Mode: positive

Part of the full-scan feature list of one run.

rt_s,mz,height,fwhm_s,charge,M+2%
1060,565.542,3.4e1,5,-,-
1060,631.590,2.9e1,6,-,-
1060,639.674,2.2e1,4,-,-
1060,699.637,2.0e1,6,-,-
1060,685.656,1.8e1,6,-,-
1061,618.598,5.5e1,10,-,-
1061,559.493,3.3e1,8,-,-
1061,326.885,2.1e1,12,-,-
1061,596.608,5.6e1,8,-,-
1061,649.634,3.3e1,6,-,-
1061,647.632,2.9e1,4,-,-
1061,501.418,1.6e1,4,-,-
1062,664.666,4.8e1,6,-,-
1062,662.664,4.6e1,6,-,-
1062,577.539,3.6e1,5,-,-
1062,629.587,2.3e1,5,-,-
1062,391.296,2.0e1,5,-,-
1062,691.696,2.0e1,5,-,-
1062,712.688,1.7e1,5,-,-
1062,582.589,6.0e1,5,-,-
1062,534.509,3.4e1,10,-,-
1062,591.577,3.3e1,7,-,-
1062,586.531,3.1e1,7,-,-
1062,561.523,3.1e1,3,-,-
1062,603.570,2.9e1,4,-,-
1062,215.129,2.2e1,7,-,-
1062,525.524,2.1e1,5,-,-
1062,413.266,2.0e1,5,-,-
1062,727.679,1.5e1,5,-,-
1062,359.250,1.0e1,6,-,-
1063,558.501,2.7e1,4,-,-
1063,695.718,1.7e1,5,-,-
1063,765.709,1.4e1,5,-,-
1063,468.463,1.3e1,5,-,-
1063,536.518,5.0e1,9,-,-
1063,560.519,3.7e1,13,-,-
1063,521.479,3.4e1,8,-,-
1063,539.538,3.4e1,4,-,-
1063,609.462,2.6e1,5,-,-
1063,477.424,1.7e1,4,-,-
1063,641.618,1.6e1,6,-,-
1064,554.567,4.8e1,18,-,-
1064,548.515,4.5e1,8,-,-
1064,658.627,4.3e1,6,-,-
1064,571.493,2.6e1,5,-,-
1064,682.629,2.5e1,4,-,-
1064,493.451,2.1e1,6,-,-
1064,730.718,2.0e1,8,-,-
1064,662.652,5.1e1,6,-,-
1064,630.591,4.1e1,5,-,-
1064,553.556,3.3e1,5,-,-
1064,575.542,3.1e1,3,-,-
1064,519.466,2.6e1,4,-,-
1064,503.437,2.2e1,7,-,-
1064,481.445,1.4e1,3,-,-
1065,604.583,5.9e1,6,-,-
1065,580.585,5.9e1,4,-,-
1065,664.677,4.5e1,6,-,-
1065,644.602,4.0e1,4,-,-
1065,690.693,3.8e1,5,-,-
1065,614.560,3.3e1,8,-,-
1065,508.481,2.4e1,4,-,-
1065,479.431,1.9e1,6,-,-
1065,615.572,1.7e1,5,-,-
1065,726.699,1.4e1,4,-,-
1065,102.093,1.3e1,5,-,-
1065,610.635,5.0e1,4,-,-
1065,524.517,4.6e1,6,-,-
1065,652.667,3.5e1,5,-,-
1065,671.623,2.4e1,4,-,-
1065,491.440,1.7e1,3,-,-
1066,632.618,5.2e1,4,-,-
1066,547.501,3.1e1,4,-,-
1066,647.649,2.9e1,4,-,-
1066,720.717,2.0e1,4,-,-
1066,229.138,1.6e1,2,-,-
1066,551.533,3.9e1,4,-,-
1066,522.495,3.4e1,3,-,-
1066,572.497,2.5e1,4,-,-
1066,557.474,2.5e1,20,-,-
1066,475.416,1.4e1,3,-,-
1067,550.538,4.6e1,2,-,-
1067,539.530,2.5e1,3,-,-
1067,603.563,2.5e1,3,-,-
1068,105.957,6.2e1,7,-,-
1068,677.669,3.5e1,5,-,-
1068,682.647,2.7e1,4,-,-
1069,245.882,6.1e1,3,-,-
1069,462.827,5.6e1,4,-,-
1069,121.962,4.4e1,3,-,-
1069,720.645,2.4e1,3,-,-
1069,124.964,2.4e1,4,-,-
1070,420.797,4.9e1,8,-,-
1070,391.791,4.4e1,3,-,-
1070,158.005,4.3e1,6,-,-
1070,400.792,3.0e1,4,-,-
1071,169.980,5.7e1,11,-,-
1071,403.806,1.8e1,6,-,-
1071,163.990,2.3e1,3,-,-
1072,158.008,2.6e1,6,-,-
1072,510.733,1.1e1,4,-,-
1072,239.896,5.7e1,5,-,-
1072,458.744,2.0e1,3,-,-
1072,520.716,1.8e1,3,-,-
1072,130.008,1.5e1,6,-,-
1072,376.820,1.5e1,3,-,-
1073,259.891,6.0e1,14,-,-
1073,254.915,5.6e1,5,-,-
1073,370.837,3.8e1,3,-,-
1073,126.961,2.6e1,3,-,-
1073,253.910,3.6e1,3,-,-
1073,508.707,1.7e1,5,-,-
1074,174.960,4.0e1,3,-,-
1074,294.867,3.8e1,5,-,-
1074,211.900,1.3e1,4,-,-
1074,203.981,1.8e1,4,-,-
1074,146.975,1.7e1,3,-,-
1074,435.721,1.0e1,5,-,-
1075,141.000,1.8e1,3,-,-
1075,112.521,1.5e1,5,-,-
1075,496.698,9.9e0,5,-,-
1075,449.803,1.9e1,3,-,-
1075,117.938,1.9e1,4,-,-
1076,112.960,5.0e1,8,-,-
1076,262.866,3.4e1,7,-,-
1076,117.942,2.8e1,7,-,-
1076,127.966,1.4e1,6,-,-
1077,171.998,5.0e1,14,-,-
1077,109.024,1.7e1,5,-,-
1077,185.994,5.0e1,6,-,-
1077,136.464,1.9e1,11,-,-
1077,125.973,1.7e1,5,-,-
1077,137.993,1.7e1,6,-,-
1077,102.513,9.1e0,5,-,-
1078,304.896,5.2e1,10,-,-
1078,156.973,3.5e1,4,-,-
1078,140.963,3.0e1,4,-,-
1078,129.959,2.0e1,6,-,-
1078,236.943,1.2e1,6,-,-
1078,145.936,4.0e1,12,-,-
1078,512.826,3.8e1,7,-,-
1079,110.521,3.1e1,11,-,-
1079,126.966,1.9e1,5,-,-
1079,124.957,1.1e1,4,-,-
1079,184.981,2.2e1,5,-,-
1079,136.461,2.0e1,3,-,-
1079,288.900,1.5e1,9,-,-
1079,125.476,1.1e1,2,-,-
1080,185.990,3.9e1,10,-,-
1080,238.376,1.7e1,6,-,-
1080,108.960,9.1e0,3,-,-
1080,146.978,1.9e1,6,-,-
1080,213.898,1.6e1,5,-,-
1080,367.788,1.0e1,4,-,-
1080,380.804,9.1e0,3,-,-
1081,299.908,3.7e1,8,-,-
1081,256.891,2.4e1,8,-,-
1081,148.985,1.0e1,6,-,-
1082,117.938,2.0e1,4,-,-
1082,111.022,5.8e1,5,-,-
1082,361.803,2.0e1,4,-,-
1082,109.022,1.9e1,4,-,-
1082,494.819,1.9e1,5,-,-
1082,217.863,1.1e1,3,-,-
1082,235.868,9.1e0,4,-,-
1083,334.795,1.6e1,9,-,-
1083,148.472,1.2e1,16,-,-
1083,513.823,1.0e1,5,-,-
1083,260.875,3.1e1,6,-,-
1083,435.721,1.2e1,5,-,-
1084,406.801,2.7e1,4,-,-
1084,183.996,1.8e1,6,-,-
1084,242.892,1.4e1,4,-,-
1084,102.015,9.1e0,8,-,-
1084,259.894,4.3e1,7,-,-
1084,115.970,3.7e1,21,-,-
1084,185.986,3.2e1,6,-,-
1084,318.802,3.0e1,19,-,-
1084,271.889,1.5e1,6,-,-
1084,103.958,1.2e1,5,-,-
1085,509.721,2.7e1,5,-,-
1085,512.834,2.4e1,6,-,-
1085,217.874,1.6e1,4,-,-
1085,143.961,4.6e1,8,-,-
1086,117.942,2.1e1,3,-,-
1086,406.788,1.8e1,5,-,-
1086,494.805,1.5e1,2,-,-
1087,147.973,2.8e1,7,-,-
1087,263.872,3.3e1,6,-,-
1087,247.874,2.3e1,6,-,-
1087,256.892,2.3e1,7,-,-
1088,112.962,2.8e1,8,-,-
1088,509.729,2.2e1,4,-,-
1089,114.969,5.7e1,13,-,-
1090,146.979,1.5e1,3,-,-
1090,305.900,2.6e1,6,-,-
1090,117.965,1.2e1,7,-,-
1091,186.960,4.8e1,7,-,-
1091,259.891,3.5e1,3,-,-
1091,414.753,1.1e1,4,-,-
